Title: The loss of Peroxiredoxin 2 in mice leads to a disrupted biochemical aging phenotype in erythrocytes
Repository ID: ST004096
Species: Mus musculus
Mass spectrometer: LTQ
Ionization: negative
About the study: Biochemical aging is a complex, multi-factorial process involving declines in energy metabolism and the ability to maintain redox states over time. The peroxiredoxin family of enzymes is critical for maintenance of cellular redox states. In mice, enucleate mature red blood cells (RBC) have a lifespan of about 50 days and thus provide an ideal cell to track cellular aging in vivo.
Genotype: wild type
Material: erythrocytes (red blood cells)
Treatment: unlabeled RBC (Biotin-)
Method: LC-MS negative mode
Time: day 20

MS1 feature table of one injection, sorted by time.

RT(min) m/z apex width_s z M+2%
4.90 386.7 1.7e3 5 - -
4.90 456.8 1.1e3 6 - -
4.90 310.3 9.7e2 5 - -
4.91 267.0 3.1e3 2 - -
4.91 606.6 1.6e3 2 - -
4.91 140.3 1.5e3 11 - -
4.91 350.8 1.5e3 3 - -
4.91 490.8 1.4e3 5 - -
4.91 405.4 1.2e3 9 - -
4.91 603.7 1.1e3 2 - -
4.91 597.4 9.8e2 2 - -
4.91 478.2 2.4e3 2 1 -
4.91 202.3 2.0e3 8 - -
4.91 363.0 1.9e3 4 - -
4.91 288.4 1.8e3 2 - -
4.91 471.7 1.7e3 4 - -
4.91 389.0 1.6e3 2 - -
4.91 352.1 1.5e3 6 - -
4.92 325.2 5.9e3 3 - -
4.92 242.5 5.0e3 7 - -
4.92 274.0 3.4e3 2 - -
4.92 458.5 2.9e3 3 - -
4.92 395.6 2.7e3 2 - -
4.92 327.5 2.6e3 4 - -
4.92 208.2 2.6e3 2 - -
4.92 335.4 2.4e3 2 - -
4.92 507.8 2.2e3 4 - -
4.92 432.4 1.9e3 3 - -
4.92 446.2 1.9e3 5 - -
4.92 856.3 1.9e3 3 - -
4.92 260.1 1.7e3 2 - -
4.92 765.4 1.7e3 2 - -
4.92 801.8 1.6e3 3 - -
4.92 482.6 1.5e3 6 - -
4.92 512.3 1.4e3 4 - -
4.92 469.6 1.1e3 5 - -
4.92 679.1 1.1e3 3 - -
4.92 735.6 1.1e3 3 - -
4.92 401.9 9.3e2 8 - -
4.93 559.6 8.4e3 2 - -
4.93 139.2 6.5e3 2 - -
4.93 220.1 6.2e3 2 - -
4.93 287.1 5.2e3 2 - -
4.93 421.0 5.0e3 3 - -
4.93 118.2 4.7e3 2 - -
4.93 252.7 4.5e3 3 - -
4.93 223.1 4.3e3 2 - -
4.93 474.0 4.2e3 3 - -
4.93 434.5 3.9e3 3 - -
4.93 246.7 3.5e3 2 - -
4.93 524.4 3.5e3 2 - -
4.93 485.1 3.2e3 3 - -
4.93 526.5 3.2e3 2 - -
4.93 196.0 3.1e3 2 - -
4.93 544.3 2.8e3 3 1 -
4.93 530.7 2.8e3 3 - -
4.93 546.3 2.8e3 4 - -
4.93 323.0 2.8e3 2 - -
4.93 263.2 2.7e3 3 - -
4.93 419.7 2.5e3 2 - -
4.93 492.9 2.5e3 3 - -
4.93 367.7 2.5e3 2 - -
4.93 291.2 2.5e3 2 - -
4.93 441.5 2.4e3 4 - -
4.93 336.9 2.3e3 4 - -
4.93 492.2 2.3e3 3 - -
4.93 586.5 2.0e3 2 - -
4.93 248.3 2.0e3 3 - -
4.93 628.8 1.9e3 4 - -
4.93 471.3 1.9e3 5 - -
4.93 750.9 1.9e3 3 - -
4.93 337.4 1.8e3 5 - -
4.93 814.8 1.7e3 4 - -
4.93 394.5 1.5e3 2 - -
4.93 409.1 1.3e3 8 - -
4.93 711.8 1.1e3 5 - -
4.93 582.3 9.8e2 3 - -
4.93 251.9 1.1e4 2 - -
4.93 250.1 8.6e3 3 - -
4.93 266.4 6.4e3 2 - -
4.93 210.1 4.9e3 2 - -
4.93 279.3 4.7e3 2 - -
4.93 176.2 4.0e3 2 - -
4.93 378.6 3.6e3 4 - -
4.93 300.6 3.6e3 4 - -
4.93 234.1 3.5e3 4 - -
4.93 376.8 3.1e3 6 - -
4.93 348.7 2.9e3 2 - -
4.93 502.4 2.8e3 3 - -
4.93 821.0 2.7e3 2 - -
4.93 264.8 2.6e3 6 - -
4.93 542.4 2.5e3 5 - -
4.93 543.2 2.4e3 2 - -
4.93 570.4 2.3e3 2 - -
4.93 453.9 2.1e3 3 - -
4.93 412.5 2.0e3 8 - -
4.93 497.1 1.8e3 3 - -
4.93 572.4 1.7e3 3 - -
4.93 607.6 1.7e3 4 - -
4.93 357.9 1.6e3 12 - -
4.93 584.5 1.5e3 5 - -
4.93 568.2 1.4e3 4 - -
4.93 657.4 1.3e3 5 - -
4.93 719.4 1.2e3 4 - -
4.93 617.7 1.2e3 2 - -
4.94 235.2 1.1e4 2 - -
4.94 376.2 5.0e3 3 - -
4.94 267.3 3.5e3 4 - -
4.94 502.0 2.8e3 5 - -
4.94 206.2 2.6e3 6 - -
4.94 387.5 2.4e3 4 - -
4.94 565.7 1.9e3 4 - -
4.94 437.1 1.7e3 6 - -
4.94 451.2 1.6e3 9 - -
4.94 373.9 1.4e3 6 - -
4.94 457.3 1.1e3 11 - -
4.95 480.2 5.1e3 2 1 -
4.95 820.2 2.2e3 3 - -
4.95 222.2 1.9e3 8 - -
4.95 762.5 1.8e3 2 - -
4.95 435.3 1.8e3 2 - -
4.96 392.7 3.1e3 5 - -
4.96 416.5 1.9e3 2 - -
4.96 630.2 1.0e3 4 - -
4.96 311.2 7.9e3 3 - -
4.96 360.2 2.9e3 3 - -
4.96 556.2 2.8e3 5 1 -
4.96 403.3 2.6e3 3 - -
4.96 362.2 1.6e3 10 - -
4.96 421.3 1.5e3 2 - -
4.96 398.5 1.4e3 3 - -
4.96 429.6 1.3e3 4 - -
4.96 414.3 1.2e3 2 - -
4.96 632.4 9.6e2 4 - -
4.97 426.6 1.7e3 3 - -
4.97 336.0 1.0e3 3 - -
4.98 373.5 2.5e3 4 - -
4.98 460.6 1.7e3 4 - -
4.98 370.5 1.7e3 3 - -
4.98 374.8 1.3e3 8 - -
4.98 491.4 1.1e3 3 - -
4.98 519.3 1.0e3 3 - -
4.98 456.3 3.0e3 3 - -
4.98 443.3 1.5e3 7 - -
4.98 355.3 1.3e3 5 - -
4.98 290.4 1.3e3 13 - -
4.98 571.3 1.1e3 4 - -
4.98 402.4 1.1e3 5 - -
4.99 492.0 1.2e3 6 - -
4.99 483.0 1.1e3 4 - -
4.99 367.6 1.1e3 4 - -
4.99 350.4 9.3e2 4 - -
5.00 363.6 2.6e3 4 - -
5.00 252.2 2.1e3 16 - -
5.00 526.2 1.9e3 5 - -
5.00 520.4 1.3e3 3 - -
5.01 449.2 3.9e3 2 - -
5.01 474.1 2.4e3 4 - -
5.01 631.1 1.6e3 3 - -
5.01 362.7 1.6e3 4 - -
5.01 654.0 1.0e3 3 - -
5.02 433.1 2.1e3 3 - -
5.02 246.2 1.6e3 4 - -
5.02 444.2 1.3e3 4 - -
5.02 266.4 8.6e3 2 - -
5.02 268.7 3.1e3 5 - -
5.02 337.0 1.6e3 2 - -
5.02 505.2 1.4e3 4 - -
5.02 423.3 1.3e3 5 - -
5.02 497.2 1.2e3 4 - -
5.02 490.1 1.0e3 1 - -
5.02 633.3 9.3e2 4 - -
5.03 325.2 5.1e3 2 - -
5.03 248.2 2.8e3 2 - -
5.04 111.2 2.9e3 6 - -
5.04 501.1 1.1e3 4 - -
5.04 350.0 1.1e3 3 - -
5.04 370.2 2.2e3 2 - -
5.04 348.3 1.5e3 8 - -
5.04 406.5 1.2e3 5 - -
5.04 520.8 9.9e2 3 - -
5.04 522.8 9.8e2 3 - -
5.04 546.0 9.5e2 5 - -
5.05 464.2 1.9e3 2 - -
5.05 260.3 1.8e3 4 - -
5.05 490.8 1.5e3 4 - -
5.05 416.4 1.2e3 2 - -
5.05 477.4 9.7e2 4 - -
5.06 298.4 8.0e3 2 - -
5.06 228.3 4.3e3 8 - -
5.06 357.0 2.8e3 5 - -
5.06 436.8 2.2e3 4 - -
5.06 395.6 1.8e3 6 - -
5.06 683.8 1.6e3 3 - -
5.06 465.1 1.4e3 4 - -
5.06 492.3 1.1e3 4 - -
5.06 580.2 1.1e3 9 - -
5.06 792.8 9.6e2 3 - -
5.06 553.0 9.6e2 3 - -
5.07 221.2 4.1e3 2 - -
